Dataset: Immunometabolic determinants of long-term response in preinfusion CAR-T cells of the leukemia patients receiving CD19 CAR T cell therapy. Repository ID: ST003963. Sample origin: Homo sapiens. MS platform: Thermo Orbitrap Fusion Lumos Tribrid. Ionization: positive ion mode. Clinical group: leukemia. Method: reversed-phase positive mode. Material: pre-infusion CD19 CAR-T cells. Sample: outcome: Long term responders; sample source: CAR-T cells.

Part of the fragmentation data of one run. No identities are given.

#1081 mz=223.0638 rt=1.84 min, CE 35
   ProductMz       I(rel)
     73.0467          172
     91.0573           90
     93.0365           53
     95.0853           73
    191.0011           77
    192.9977           44
    196.9323           44
    207.0324          118
    209.0119          999
    211.0089          757

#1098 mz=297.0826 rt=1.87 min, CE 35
   ProductMz       I(rel)
     73.0467          342
     91.0573          265
    209.0119           41
    225.0435          276
    227.0228           58
    229.0020           51
    265.0204          248
    266.9997          929
    281.0518          999
    283.0311          928

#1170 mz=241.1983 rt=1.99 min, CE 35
   ProductMz       I(rel)
     75.0261          711
     93.0366          999
    115.0574           80
    134.9998          170
    213.1676           80
    225.0434           91
    241.1990          391

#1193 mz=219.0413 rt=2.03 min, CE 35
   ProductMz       I(rel)
     95.0490           19
    107.0855           24
    135.1171           17
    136.9312           34
    154.9416           50
    164.9543           18
    172.9522           60
    203.1431           62
    219.0416          999

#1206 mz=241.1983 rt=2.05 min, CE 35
   ProductMz       I(rel)
     62.9817           42
     75.0260          814
     93.0366          999
    107.0382           91
    115.0574          100
    134.9998          355
    151.0282           41
    177.9840          113
    213.1670           70
    225.0434          101
    241.1988          423

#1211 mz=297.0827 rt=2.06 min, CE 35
   ProductMz       I(rel)
     73.0468          302
     91.0574          229
    225.0435          236
    227.0228           53
    229.0021           42
    265.0205          231
    266.9998          759
    281.0518          999
    283.0312          846

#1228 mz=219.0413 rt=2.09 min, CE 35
   ProductMz       I(rel)
     79.0542            7
     93.0699            8
    121.1010            8
    133.1323            6
    136.9308            7
    142.8332            6
    154.9421           10
    172.9392            6
    172.9528            7
    173.0357           20
    203.1431           20
    219.0416          999

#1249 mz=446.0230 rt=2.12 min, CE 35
   ProductMz       I(rel)
     73.0467          396
     91.0573          368
    106.0013          216
    149.0450          258
    149.9914          265
    151.9736          130
    167.0555          187
    205.9812          649
    223.9920          999
    225.0431          142
    325.9871           95
    341.0188          108
    342.0190          257
    356.0283          111
    359.0294          306
    360.0296          849
    402.0338          297
    430.0903          285

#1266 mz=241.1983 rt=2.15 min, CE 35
   ProductMz       I(rel)
     62.9817           44
     75.0261          784
     93.0366          999
    107.0382           52
    115.0573           94
    134.9998          254
    177.9839           62
    213.1673           80
    225.0436           95
    241.1989          427

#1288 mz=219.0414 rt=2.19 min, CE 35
   ProductMz       I(rel)
     79.0540           36
     81.0699           39
     81.9000           28
     93.0697           42
     95.0492           44
    105.0698           41
    108.9287           26
    121.1010           34
    136.9312           49
    154.9417           95
    168.9643           29
    172.9521           92
    187.8901           30
    201.7960           32
    203.1431           78
    219.0415          999

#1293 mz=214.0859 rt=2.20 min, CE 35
   ProductMz       I(rel)
     55.9344          176
     70.0033          329
    113.0201          238
    114.0266          148
    130.0244          237
    131.0307          696
    132.0370          999
    133.0433          504
    141.0152          296
    142.0217          319
    151.0541          523
    154.9415          118
    160.0320          737
    168.9249          149
    169.9329          436
    172.9528          128
    179.0490          240
    185.9280          179

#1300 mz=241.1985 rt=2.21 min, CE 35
   ProductMz       I(rel)
     75.0260          714
     93.0366          999
    115.0573           90
    134.9998          142
    213.1671           75
    225.0433          110
    241.1986          391

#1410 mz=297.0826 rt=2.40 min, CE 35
   ProductMz       I(rel)
     73.0468          276
     91.0574          250
    225.0435          245
    227.0228           59
    229.0020           53
    265.0204          110
    266.9998          791
    281.0518          413
    283.0312          999

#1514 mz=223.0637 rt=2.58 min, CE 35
   ProductMz       I(rel)
     73.0467          138
     75.0437           42
     91.0573           99
     93.0365           44
    191.0011           48
    192.9978           48
    207.0324          105
    209.0117          999
    211.0088          737

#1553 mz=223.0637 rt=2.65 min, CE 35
   ProductMz       I(rel)
     56.9648          112
     73.0468          131
     75.0436           42
     91.0574          104
    113.9942           71
    132.0049           65
    161.0060           74
    178.0106          105
    179.0169          348
    191.0014           64
    197.0274          108
    207.0327           98
    209.0120          999
    211.0091          725

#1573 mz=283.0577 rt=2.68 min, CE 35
   ProductMz       I(rel)
     56.9648          162
    113.9941          122
    132.0048          145
    150.0155           62
    159.9997          105
    161.0060          110
    177.0043           74
    178.0105          330
    179.0167          999
    196.0210          155
    196.9326           67
    197.0272          590
    266.9996           49
    268.9787          545
    283.0580           75

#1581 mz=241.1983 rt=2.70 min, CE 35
   ProductMz       I(rel)
     75.0260          696
     93.0365          999
    115.0572           72
    131.9822           71
    204.9735           73
    213.1674           50
    222.9840           89
    225.0434           96
    241.1987          361

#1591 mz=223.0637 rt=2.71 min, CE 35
   ProductMz       I(rel)
     56.9647          103
     73.0467          120
     81.0699           51
     91.0573           98
     93.0366           49
    113.9941          105
    132.0048           87
    159.9997           54
    161.0060           78
    178.0105          134
    179.0169          417
    191.0010           67
    192.9977           59
    197.0273          186
    207.0324           92
    209.0119          999
    211.0089          781

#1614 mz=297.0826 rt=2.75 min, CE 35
   ProductMz       I(rel)
     73.0467          276
     91.0572          282
    225.0432          262
    227.0224           70
    229.0017           56
    265.0201          105
    266.9994          801
    281.0514          426
    283.0307          999

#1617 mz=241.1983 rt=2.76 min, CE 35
   ProductMz       I(rel)
     75.0260          764
     93.0366          999
    115.0574           85
    131.9821           65
    176.9785           49
    204.9733           74
    213.1672           70
    222.9840           91
    225.0434           89
    241.1987          393

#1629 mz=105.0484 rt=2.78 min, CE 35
   ProductMz       I(rel)
     57.0303          294
     58.0366          300
     76.0471          999
     77.0534          246
     86.9926          174
     94.0577           77
     95.0490           93
    105.0447          109
    105.0484           99

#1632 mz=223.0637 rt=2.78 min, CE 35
   ProductMz       I(rel)
     56.9647          106
     73.0467          167
     75.0259           52
     91.0573          109
     93.0365           71
     95.0855           48
    132.0046           86
    150.0160           40
    169.0347           67
    178.0106          123
    179.0167          285
    191.0006           42
    197.0272          161
    207.0322          106
    209.0118          999
    211.0088          795

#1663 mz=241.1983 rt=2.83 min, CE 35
   ProductMz       I(rel)
     75.0259          783
     93.0364          999
    115.0571           74
    213.1670           57
    225.0430          113
    241.1985          338

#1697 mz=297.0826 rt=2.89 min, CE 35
   ProductMz       I(rel)
     73.0467          299
     91.0573          240
    225.0433          239
    227.0226           49
    229.0018           43
    265.0202          230
    266.9995          726
    281.0515          999
    283.0309          819

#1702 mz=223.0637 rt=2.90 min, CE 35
   ProductMz       I(rel)
     73.0467          141
     74.0462           68
     74.0502           43
     91.0572          170
     92.0569           70
     92.0606           45
    114.9480           48
    132.9586           56
    155.9748          125
    170.0341           48
    177.9565           67
    200.9721           68
    208.0323          175
    209.0118          134
    210.0119          999
    215.9860           51

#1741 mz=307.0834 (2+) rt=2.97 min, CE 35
   ProductMz       I(rel)
     76.0214           72
     76.0392          137
     84.0443          920
    130.0498          999
    131.0450          137
    140.0164           69
    162.0220          128
    177.0330          336
    179.0487          182
    185.0382           84
    211.0210           64
    231.0439          436
    235.0210          201
    243.0439          124
    257.0774          108
    275.5677          115
    355.0750          301
    409.0860           73

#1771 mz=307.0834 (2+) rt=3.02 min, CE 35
   ProductMz       I(rel)
     76.0216           65
     76.0394          128
     84.0444          938
    130.0500          999
    131.0452          128
    140.0166           72
    162.0221          125
    177.0332          318
    179.0488          184
    185.0383           86
    199.0716           63
    231.0438          441
    235.0210          211
    243.0439          125
    257.0772          105
    275.5676          104
    298.5706           72
    355.0745          329

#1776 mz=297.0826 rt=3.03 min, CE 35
   ProductMz       I(rel)
     73.0468          231
     91.0574          264
    225.0435          233
    227.0227           58
    229.0021           43
    265.0201           56
    266.9998          712
    281.0515          206
    283.0312          999

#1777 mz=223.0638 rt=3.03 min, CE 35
   ProductMz       I(rel)
     57.0698           49
     73.0467          173
     75.0259           59
     75.0437           47
     81.0697           50
     91.0572          145
     93.0366           59
     93.0543           49
    169.0345           91
    171.0317           49
    198.9730           46
    207.0321          133
    209.0117          999
    211.0087          786
    216.9832           43

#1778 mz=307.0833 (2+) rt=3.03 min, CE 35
   ProductMz       I(rel)
     76.0216           81
     76.0394          120
     84.0444          989
    130.0500          999
    131.0452          133
    131.0533           58
    140.0166           68
    162.0221          132
    177.0332          312
    179.0488          190
    185.0383           86
    211.0209           56
    231.0439          416
    235.0211          195
    243.0440          127
    257.0772          130
    275.5677           58
    355.0747          252

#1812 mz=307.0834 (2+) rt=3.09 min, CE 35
   ProductMz       I(rel)
     76.0394          119
     84.0444          909
    130.0500          999
    131.0452          120
    140.0165           77
    162.0220          126
    177.0331          289
    179.0488          173
    185.0382           85
    199.0715           60
    231.0437          435
    235.0209          180
    243.0437          133
    257.0769          106
    275.5675          100
    298.5703           72
    355.0742          280
    409.0846           67

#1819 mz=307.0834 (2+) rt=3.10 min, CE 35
   ProductMz       I(rel)
     76.0215           71
     76.0392          126
     84.0443          948
    130.0498          999
    131.0450          136
    131.0532           72
    140.0164           74
    162.0219          137
    177.0330          310
    179.0487          189
    185.0382           90
    199.0714           61
    231.0438          405
    235.0210          174
    243.0438          127
    257.0772          116
    275.5676           66
    355.0747          266

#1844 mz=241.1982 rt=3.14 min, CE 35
   ProductMz       I(rel)
     75.0260          766
     93.0366          999
    115.0573           76
    213.1673           57
    225.0434          124
    241.1986          365

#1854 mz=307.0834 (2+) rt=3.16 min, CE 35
   ProductMz       I(rel)
     76.0214           69
     76.0392          117
     84.0443          925
    130.0498          999
    131.0450          125
    140.0164           57
    162.0219           91
    177.0330          307
    179.0486          166
    185.0383           78
    231.0438          446
    233.0594           59
    235.0210          163
    243.0440          136
    257.0773           96
    275.5676           93
    298.5707           77
    355.0750          273

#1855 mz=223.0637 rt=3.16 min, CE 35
   ProductMz       I(rel)
     73.0468          130
     91.0574           88
     95.0855           44
    191.0009           53
    207.0323          104
    209.0119          999
    211.0089          777
    212.9883           44

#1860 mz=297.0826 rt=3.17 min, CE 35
   ProductMz       I(rel)
     73.0469          288
     91.0574          215
    225.0434          251
    227.0227           46
    229.0018           52
    265.0202          203
    266.9995          780
    281.0515          999
    283.0309          737

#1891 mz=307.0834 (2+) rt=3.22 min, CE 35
   ProductMz       I(rel)
     76.0215           84
     76.0392          113
     84.0443          999
    130.0499          974
    131.0450          147
    162.0218          163
    177.0330          333
    179.0488          189
    185.0376           94
    211.0206           81
    231.0439          454
    235.0210          270
    243.0437          155
    257.0772          142
    267.0544           84
    275.5677          128
    298.5704           95
    355.0748          401

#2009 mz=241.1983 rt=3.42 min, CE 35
   ProductMz       I(rel)
     75.0259          763
     93.0364          999
    115.0572           82
    213.1669           49
    225.0430          139
    241.1985          410

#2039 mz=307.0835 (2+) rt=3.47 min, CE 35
   ProductMz       I(rel)
     76.0393          136
     84.0443          958
    130.0499          999
    131.0452          111
    162.0221          116
    177.0331          305
    178.2889           76
    179.0488          198
    185.0383           83
    231.0439          399
    235.0212          179
    243.0443          118
    257.0778           96
    267.0548           65
    275.5683           88
    298.5712           91
    307.0840           63
    355.0751          277

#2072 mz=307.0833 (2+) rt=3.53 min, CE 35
   ProductMz       I(rel)
     76.0391          107
     84.0442          952
    130.0497          999
    131.0450          105
    140.0162           65
    149.6212           78
    162.0218          135
    177.0329          287
    179.0486          170
    185.0378           75
    231.0436          473
    235.0208          200
    243.0436          135
    257.0770          127
    275.5677           86
    298.5706           71
    355.0747          287
    409.0851           63

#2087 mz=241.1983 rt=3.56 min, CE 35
   ProductMz       I(rel)
     75.0259          820
     93.0364          999
    115.0571          103
    213.1668           70
    225.0431          118
    241.1982          373

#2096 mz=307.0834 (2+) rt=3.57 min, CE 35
   ProductMz       I(rel)
     76.0216           86
     76.0394          118
     84.0444          999
    130.0499          994
    131.0452          143
    140.0164           61
    162.0219          124
    177.0331          293
    179.0488          184
    185.0381           99
    199.0715           62
    231.0437          440
    235.0209          177
    243.0437          123
    257.0768          122
    275.5677           77
    298.5703           61
    355.0743          260

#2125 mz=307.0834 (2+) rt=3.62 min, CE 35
   ProductMz       I(rel)
     76.0216           66
     76.0394          126
     84.0444          919
    130.0500          999
    131.0452          127
    140.0166           74
    162.0220          118
    177.0331          317
    179.0488          181
    185.0383           83
    231.0438          430
    235.0210          188
    243.0439          145
    257.0771          115
    275.5677           92
    298.5706           75
    355.0745          304
    409.0849           64

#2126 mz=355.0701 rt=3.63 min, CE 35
   ProductMz       I(rel)
     73.0466          859
     74.0462          153
     74.0500          117
     91.0572          711
     92.0567          153
     92.0605           82
    267.9994           62
    268.9785          138
    269.9786          290
    285.0099          414
    286.0103          999

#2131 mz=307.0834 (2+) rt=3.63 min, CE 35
   ProductMz       I(rel)
     76.0216           77
     76.0394          104
     84.0444          957
    130.0500          999
    131.0452          135
    131.0533           59
    140.0165           60
    162.0220          135
    177.0332          299
    179.0489          182
    185.0383           79
    199.0716           57
    231.0439          404
    235.0210          163
    243.0439          122
    257.0772          108
    275.5677           78
    355.0745          247

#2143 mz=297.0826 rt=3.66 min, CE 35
   ProductMz       I(rel)
     73.0468          370
     91.0573          268
    225.0431          287
    227.0224           56
    229.0017           42
    265.0199          252
    266.9992          937
    281.0513          999
    283.0305          849

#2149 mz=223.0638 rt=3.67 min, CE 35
   ProductMz       I(rel)
     73.0467          119
     75.0260           52
     91.0573           88
     93.0365           48
    151.0244           42
    191.0011           59
    192.9979           60
    207.0324          115
    209.0118          999
    210.9909           99
    211.0088          774
    212.9879           45

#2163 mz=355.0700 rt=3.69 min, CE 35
   ProductMz       I(rel)
     73.0468          639
     74.0463          119
     74.0501           72
     91.0573          965
     92.0569          174
     92.0606          110
    268.9786          130
    269.9789          271
    285.0099          410
    286.0102          999
    304.0209           60

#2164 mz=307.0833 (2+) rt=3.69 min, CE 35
   ProductMz       I(rel)
     76.0215           65
     76.0393          104
     84.0443          894
    130.0498          999
    131.0451          136
    140.0164           62
    162.0219          113
    177.0330          286
    179.0486          156
    185.0381           85
    209.0052           61
    231.0435          400
    235.0208          189
    243.0435          127
    257.0769          127
    275.5675          111
    298.5702           67
    355.0741          301

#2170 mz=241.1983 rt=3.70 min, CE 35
   ProductMz       I(rel)
     75.0260          619
     93.0366          999
    115.0574           70
    169.9330           47
    213.1675           70
    225.0435          119
    241.1988          403

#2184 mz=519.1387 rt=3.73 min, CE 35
   ProductMz       I(rel)
     73.0467          156
     91.0572           97
    149.0449          332
    167.0553          244
    221.0845           54
    223.0636           44
    225.0430           73
    239.0955           43
    281.0513          375
    283.0308           85
    299.0621          999
    344.9768          226
    359.0288          100
    415.0373          250
    503.1094           56

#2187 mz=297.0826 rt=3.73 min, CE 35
   ProductMz       I(rel)
     73.0469          257
     91.0574          258
    225.0434          271
    227.0228           59
    229.0019           54
    265.0201           85
    266.9996          813
    281.0515          384
    283.0309          999

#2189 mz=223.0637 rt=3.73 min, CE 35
   ProductMz       I(rel)
     73.0467          121
     75.0259           51
     91.0572          101
     93.0365           44
    151.0244           47
    169.0346           41
    207.0322          112
    209.0118          999
    210.0121           51
    211.0087          804

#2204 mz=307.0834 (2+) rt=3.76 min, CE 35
   ProductMz       I(rel)
     76.0392          133
     84.0443          876
    130.0498          999
    131.0450          102
    140.0162          101
    162.0219          108
    177.0331          271
    179.0486          181
    211.0207           80
    231.0437          445
    233.0594           88
    235.0210          186
    243.0438          127
    257.0774          111
    275.5678          113
    298.5712           96
    355.0744          350
    409.0854           84

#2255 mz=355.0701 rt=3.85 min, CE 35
   ProductMz       I(rel)
     73.0467          726
     74.0463          136
     74.0501           84
     91.0573          999
     92.0569          212
     92.0606          130
    267.9994           49
    268.9786          145
    269.9789          319
    285.0100          396
    286.0103          971
    304.0210           58

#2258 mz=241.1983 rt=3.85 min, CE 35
   ProductMz       I(rel)
     75.0259          701
     81.0697           42
     93.0365          999
    115.0572           98
    169.9328           51
    213.1674           51
    225.0433          133
    241.1985          439

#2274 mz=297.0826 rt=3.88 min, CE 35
   ProductMz       I(rel)
     73.0467          282
     91.0573          220
    225.0433          239
    227.0225           40
    229.0018           42
    265.0202          207
    266.9995          709
    281.0515          999
    283.0308          769

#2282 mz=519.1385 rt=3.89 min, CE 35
   ProductMz       I(rel)
     73.0466          133
     91.0572           92
    149.0449          301
    167.0553          249
    221.0844           66
    225.0432           70
    239.0955           62
    281.0513          353
    283.0308          120
    299.0621          999
    344.9768          273
    359.0290          102
    415.0373          233
    503.1078           46

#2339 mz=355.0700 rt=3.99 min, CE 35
   ProductMz       I(rel)
     73.0467          734
     74.0462          121
     74.0500           70
     91.0572          879
     92.0568          170
     92.0606          112
    267.9991           50
    268.9784          144
    269.9785          299
    285.0097          409
    286.0100          999
    304.0206           57

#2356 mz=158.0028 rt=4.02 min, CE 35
   ProductMz       I(rel)
     60.9863           86
     78.9969          604
     97.0074          999
    106.9918          945
    112.0755           53
    125.0024          772
    158.0028           44
